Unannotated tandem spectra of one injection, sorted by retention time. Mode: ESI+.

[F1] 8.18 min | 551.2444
[110.085, 1602]
[119.100, 2078]
[125.003, 3464]
[159.116, 1602]
[160.046, 1646]
[260.068, 1602]
[276.033, 1732]
[278.012, 1948]
[280.178, 2771]
[286.119, 2727]
[293.018, 2727]
[306.874, 1862]
[311.215, 2035]
[316.109, 1775]
[321.186, 7271]
[324.049, 10000]
[326.199, 1775]
[332.068, 1688]
[338.098, 2035]
[339.178, 1602]
[341.087, 2164]
[343.134, 1646]
[345.809, 1688]
[353.873, 2122]
[357.189, 4329]
[361.863, 1646]
[398.234, 2122]
[408.115, 4155]
[409.112, 2467]
[446.956, 2338]
[460.245, 1862]
[463.036, 1688]
[484.051, 2164]
[533.220, 4114]
[537.285, 1862]
[549.292, 3291]

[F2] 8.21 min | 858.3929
[110.071, 10000]
[115.081, 4778]
[120.074, 9111]
[174.817, 3999]
[182.064, 5332]
[274.101, 4443]
[295.176, 5112]
[315.118, 3889]
[317.171, 5000]
[328.105, 4111]
[341.140, 6221]
[353.201, 4111]
[363.178, 4666]
[380.180, 3777]
[397.195, 4221]
[398.147, 6333]
[418.195, 4221]
[427.165, 4443]
[428.149, 3667]
[451.161, 4111]
[452.187, 4888]
[452.370, 4888]
[509.660, 4666]
[531.112, 4111]
[542.265, 3667]
[550.940, 5000]
[551.810, 4111]
[600.321, 3889]
[622.728, 5776]
[649.764, 4666]
[653.382, 4333]
[656.281, 5669]
[763.018, 3889]
[763.992, 4778]
[776.266, 4443]
[785.734, 5889]

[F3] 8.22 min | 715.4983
[100.015, 711]
[101.073, 755]
[102.050, 624]
[103.043, 1262]
[110.072, 1060]
[115.076, 798]
[120.077, 10000]
[121.080, 2279]
[129.096, 1248]
[136.062, 1379]
[137.097, 668]
[143.078, 755]
[171.114, 624]
[284.083, 1234]
[289.187, 900]
[295.156, 3367]
[307.150, 696]
[332.155, 769]
[335.123, 842]
[335.248, 740]
[354.143, 624]
[355.117, 1234]
[359.161, 711]
[370.162, 624]
[372.133, 798]
[381.146, 1481]
[393.062, 653]
[426.216, 1118]
[440.042, 624]
[491.011, 740]
[496.190, 682]
[529.332, 972]
[562.244, 784]
[567.194, 769]
[595.805, 711]
[633.240, 1219]

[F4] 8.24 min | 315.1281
[92.050, 452]
[100.880, 327]
[110.852, 854]
[117.051, 1282]
[132.053, 2286]
[208.101, 151]
[251.124, 980]
[255.223, 553]
[268.938, 327]
[269.122, 1835]
[270.116, 251]
[287.138, 3567]
[292.966, 1231]
[297.129, 2211]
[298.124, 1356]
[298.311, 226]
[298.839, 402]
[299.137, 3066]
[300.107, 377]
[313.215, 603]
[315.127, 10000]

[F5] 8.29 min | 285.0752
[92.052, 270]
[96.056, 197]
[105.073, 177]
[116.047, 217]
[117.050, 579]
[133.040, 85]
[137.944, 66]
[145.071, 289]
[156.050, 329]
[165.069, 184]
[255.968, 283]
[257.086, 256]
[257.233, 53]
[259.072, 335]
[285.076, 10000]

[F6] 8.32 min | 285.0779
[98.992, 493]
[104.042, 408]
[116.039, 100]
[117.050, 408]
[118.058, 408]
[119.069, 824]
[125.013, 639]
[127.009, 246]
[128.019, 293]
[136.993, 269]
[147.002, 139]
[154.049, 323]
[165.069, 416]
[255.078, 69]
[257.071, 277]
[259.059, 285]
[285.076, 10000]

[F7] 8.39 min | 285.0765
[98.993, 710]
[104.058, 128]
[116.044, 370]
[117.051, 302]
[118.058, 363]
[119.062, 325]
[122.964, 106]
[126.013, 393]
[127.004, 227]
[170.994, 272]
[192.079, 310]
[193.085, 287]
[215.903, 294]
[221.099, 287]
[258.059, 249]
[283.266, 294]
[285.075, 10000]

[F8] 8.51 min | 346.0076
[97.071, 2119]
[98.077, 2781]
[101.950, 2252]
[112.092, 10000]
[142.842, 729]
[156.085, 2715]
[163.825, 1788]
[252.902, 3577]
[262.957, 3113]
[273.066, 1126]
[279.300, 994]
[289.103, 1722]
[294.922, 2450]
[297.219, 729]
[301.023, 2318]
[302.011, 7881]
[303.087, 1920]
[304.062, 530]

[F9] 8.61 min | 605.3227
[108.069, 522]
[263.154, 720]
[265.119, 592]
[284.145, 1326]
[286.855, 748]
[298.935, 338]
[304.088, 451]
[315.136, 635]
[317.066, 409]
[326.166, 395]
[331.989, 522]
[346.001, 367]
[354.934, 508]
[357.175, 10000]
[358.177, 1425]
[396.043, 621]
[397.752, 621]
[398.911, 409]
[409.168, 522]
[432.030, 451]
[432.883, 592]
[437.910, 592]
[443.929, 663]
[448.918, 776]
[455.958, 550]
[461.161, 508]
[482.259, 536]
[489.915, 494]
[515.931, 352]
[519.184, 465]
[524.072, 367]
[527.173, 451]
[549.066, 423]
[580.127, 381]
[587.082, 635]
[605.326, 5444]

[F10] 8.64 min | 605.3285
[130.960, 774]
[266.112, 711]
[267.878, 920]
[283.135, 1632]
[284.138, 1486]
[285.171, 900]
[287.144, 837]
[297.093, 649]
[299.154, 690]
[301.042, 1130]
[319.947, 649]
[324.026, 858]
[326.150, 690]
[345.192, 627]
[355.067, 816]
[357.177, 9121]
[358.173, 3389]
[396.133, 627]
[396.813, 858]
[407.826, 670]
[415.739, 1130]
[446.005, 900]
[451.129, 774]
[469.130, 753]
[469.938, 732]
[480.213, 1067]
[481.259, 941]
[491.582, 920]
[498.952, 649]
[509.031, 837]
[509.182, 649]
[514.005, 774]
[529.947, 858]
[534.695, 753]
[566.064, 711]
[605.333, 10000]

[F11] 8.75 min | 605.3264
[112.039, 229]
[114.014, 180]
[257.888, 204]
[259.112, 209]
[261.116, 209]
[265.118, 253]
[269.141, 209]
[282.895, 180]
[283.127, 195]
[284.155, 234]
[296.161, 195]
[298.069, 219]
[307.141, 180]
[315.126, 526]
[325.172, 209]
[329.224, 234]
[334.993, 180]
[339.155, 258]
[352.106, 190]
[357.176, 7861]
[358.173, 3716]
[359.184, 769]
[362.133, 195]
[368.141, 180]
[397.128, 209]
[407.283, 200]
[446.025, 195]
[464.204, 263]
[479.969, 185]
[480.245, 745]
[481.237, 1135]
[510.161, 214]
[591.669, 200]
[600.383, 200]
[603.297, 468]
[605.325, 10000]

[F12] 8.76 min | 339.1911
[78.974, 661]
[136.070, 2397]
[197.092, 1075]
[264.758, 1075]
[273.830, 744]
[273.957, 661]
[279.166, 10000]
[303.187, 909]

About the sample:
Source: Homo sapiens
Acquired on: micrOTOF-Q II
Material: blood
Extract: acetonitrile-methanol (1:1)
Method: reverse phase C18, ESI positive, micrOTOF-Q II
Clinical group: COVID-19 (SARS-CoV-2), hospitalized
Project: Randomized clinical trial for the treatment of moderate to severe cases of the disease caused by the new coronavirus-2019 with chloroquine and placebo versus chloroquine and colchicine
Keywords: SARS-CoV-2, Covid-19, chloroquine, colchicine, CoronaMassKB
